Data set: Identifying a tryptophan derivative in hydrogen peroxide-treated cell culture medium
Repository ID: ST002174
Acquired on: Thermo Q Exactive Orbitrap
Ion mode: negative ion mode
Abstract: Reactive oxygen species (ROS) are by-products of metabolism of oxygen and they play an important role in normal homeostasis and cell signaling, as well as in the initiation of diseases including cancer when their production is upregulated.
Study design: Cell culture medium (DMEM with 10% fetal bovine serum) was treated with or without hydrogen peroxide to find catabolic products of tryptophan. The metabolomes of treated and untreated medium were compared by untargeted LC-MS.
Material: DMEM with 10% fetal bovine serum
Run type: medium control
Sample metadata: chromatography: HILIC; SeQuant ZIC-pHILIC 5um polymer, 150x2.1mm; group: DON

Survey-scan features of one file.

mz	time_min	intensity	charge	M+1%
230.9162	10.05	2.6e4	-	-
167.8359	10.07	2.3e5	-	-
169.8328	10.07	2.0e5	-	-
197.8073	10.07	1.1e5	-	-
175.8275	10.07	5.8e4	-	-
199.8043	10.07	5.7e4	-	-
171.8300	10.07	3.6e4	-	-
118.9506	10.07	3.4e4	-	-
172.8706	10.07	2.8e4	-	-
178.8223	10.07	2.6e4	-	-
201.0772	10.07	2.5e4	-	-
268.9014	10.10	9.1e4	-	-
195.8102	10.10	8.8e4	-	-
270.8985	10.10	3.8e4	-	-
216.0357	10.10	3.2e4	-	-
147.0288	10.10	2.5e4	-	-
293.1757	10.10	2.5e4	-	-
132.9532	10.12	2.1e5	-	-
212.9280	10.12	1.5e5	-	-
136.8621	10.12	1.5e5	-	-
96.9511	10.12	1.1e5	-	-
189.0760	10.12	7.7e4	-	-
136.8907	10.12	6.8e4	-	-
189.0640	10.12	6.0e4	-	-
217.0712	10.12	6.0e4	-	-
146.0579	10.12	5.5e4	-	-
187.0603	10.12	4.6e4	-	-
254.8820	10.12	4.0e4	-	-
118.9171	10.12	3.9e4	-	-
119.9459	10.12	3.4e4	-	-
252.8839	10.12	3.3e4	-	-
215.0555	10.12	3.1e4	-	-
141.0296	10.12	3.1e4	-	-
205.0713	10.12	2.5e4	-	-
134.8936	10.14	2.2e5	-	-
287.9115	10.14	2.1e5	1	11
326.0649	10.14	1.8e5	1	9
179.0553	10.14	1.5e5	-	-
364.8894	10.14	1.3e5	1	21
155.9102	10.14	6.8e4	-	-
157.9073	10.14	6.7e4	-	-
290.9058	10.14	4.6e4	-	-
340.0596	10.14	4.1e4	-	-
280.1868	10.14	4.1e4	-	-
161.0559	10.14	4.0e4	-	-
76.9578	10.14	3.7e4	-	-
110.9334	10.14	2.6e4	-	-
131.9558	10.14	2.4e4	-	-
311.9121	10.18	1.7e5	-	-
145.0510	10.18	1.6e5	-	-
290.0882	10.18	1.6e5	1	17
74.9608	10.18	1.2e5	-	-
152.8827	10.18	1.1e5	-	-
150.8857	10.18	9.4e4	-	-
338.0626	10.18	9.2e4	-	-
286.0699	10.18	8.9e4	-	-
134.0570	10.18	7.4e4	-	-
233.9239	10.18	7.2e4	-	-
257.9246	10.18	6.6e4	-	-
245.1140	10.18	6.5e4	-	-
159.0669	10.18	6.4e4	-	-
363.0231	10.18	5.8e4	-	-
208.8802	10.18	5.1e4	-	-
208.9900	10.18	4.8e4	-	-
292.0740	10.18	4.6e4	-	-
270.7981	10.18	4.0e4	-	-
362.0277	10.18	3.6e4	-	-
284.1110	10.18	3.2e4	-	-
208.8448	10.18	3.0e4	-	-
136.8609	10.18	2.9e4	-	-
209.1065	10.18	2.7e4	-	-
288.0668	10.18	2.7e4	-	-
179.0342	10.18	2.7e4	-	-
336.8985	10.20	2.2e5	1	22
165.0396	10.20	1.3e5	-	-
384.0778	10.20	1.2e5	-	-
236.0773	10.20	1.2e5	-	-
290.0770	10.20	1.1e5	-	-
236.1137	10.20	1.1e5	-	-
165.0711	10.20	8.2e4	-	-
268.8009	10.20	6.5e4	-	-
287.0670	10.20	6.2e4	-	-
335.9023	10.20	5.7e4	-	-
266.8039	10.20	4.4e4	-	-
210.8419	10.20	4.0e4	-	-
277.9314	10.20	3.5e4	-	-
321.0910	10.20	3.5e4	-	-
462.0556	10.20	3.3e4	-	-
260.9178	10.20	2.8e4	-	-
396.8657	10.20	2.7e4	-	-
304.0159	10.20	2.5e4	-	-
383.0812	10.20	2.5e4	-	-
389.8896	10.20	2.5e4	-	-
260.7869	10.20	2.4e4	-	-
329.9227	10.22	2.4e5	-	-
96.9211	10.22	2.0e5	-	-
214.0484	10.22	9.8e4	-	-
98.9477	10.22	9.1e4	-	-
390.8861	10.22	8.2e4	1	28
157.0358	10.22	7.7e4	-	-
